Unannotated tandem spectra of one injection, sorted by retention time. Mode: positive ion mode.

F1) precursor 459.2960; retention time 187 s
strong (>30%): 89.063 133.091
medium (5-30%): 87.048 105.037 134.095 177.118 233.088 249.118 251.137 253.117

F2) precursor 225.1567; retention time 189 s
strong (>30%): 121.034 165.061
medium (5-30%): 105.040 105.073 107.090 109.068 111.048 119.091 123.085 149.100

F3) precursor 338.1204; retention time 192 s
strong (>30%): 105.038 215.031 259.024 338.122
medium (5-30%): 149.106 163.082 234.092 235.093 244.032 259.093

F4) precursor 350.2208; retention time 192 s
strong (>30%): 123.121 145.055 202.115 216.131
medium (5-30%): 99.049 102.094 143.101 153.062 159.071 203.119

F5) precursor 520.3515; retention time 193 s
strong (>30%): 89.063 133.091 177.119
medium (5-30%): 87.048 134.095 337.117 503.325
weak (<5%): 221.145 265.152 504.325

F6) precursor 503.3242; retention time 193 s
strong (>30%): 89.063 133.091
medium (5-30%): 87.048 177.118 251.133 261.122 262.125 265.150 267.166 291.134

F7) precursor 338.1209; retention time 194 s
strong (>30%): 105.039 197.022 215.029 323.189 336.159 338.122
medium (5-30%): 149.066 161.063 179.118 277.164

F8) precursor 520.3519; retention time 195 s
strong (>30%): 89.064 133.091 291.133 307.160 337.116
medium (5-30%): 177.120 219.107 265.153 283.160 293.146

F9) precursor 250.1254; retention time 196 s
strong (>30%): 128.067 129.075 141.076 144.063 145.071 157.071 159.087 170.079 203.079 204.085

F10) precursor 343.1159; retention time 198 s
strong (>30%): 105.038 163.082 181.057
medium (5-30%): 106.041 140.054 153.061 164.084 182.062 341.207
weak (<5%): 130.128

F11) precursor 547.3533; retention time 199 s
strong (>30%): 89.064 133.091 337.117
medium (5-30%): 177.120 233.088 267.167 285.141 307.165 319.121 338.126

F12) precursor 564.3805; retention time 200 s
strong (>30%): 89.063 133.091 177.120 249.120 267.166 307.164 319.115 337.119
medium (5-30%): 317.081 323.160

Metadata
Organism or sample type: Homo sapiens
MS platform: maXis
Preparation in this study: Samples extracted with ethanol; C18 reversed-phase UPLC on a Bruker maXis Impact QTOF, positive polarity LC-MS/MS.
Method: C18 RP-UPLC maXis Impact positive mode
Material: oral cavity swab
Clinical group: healthy late preterm infant
Keywords: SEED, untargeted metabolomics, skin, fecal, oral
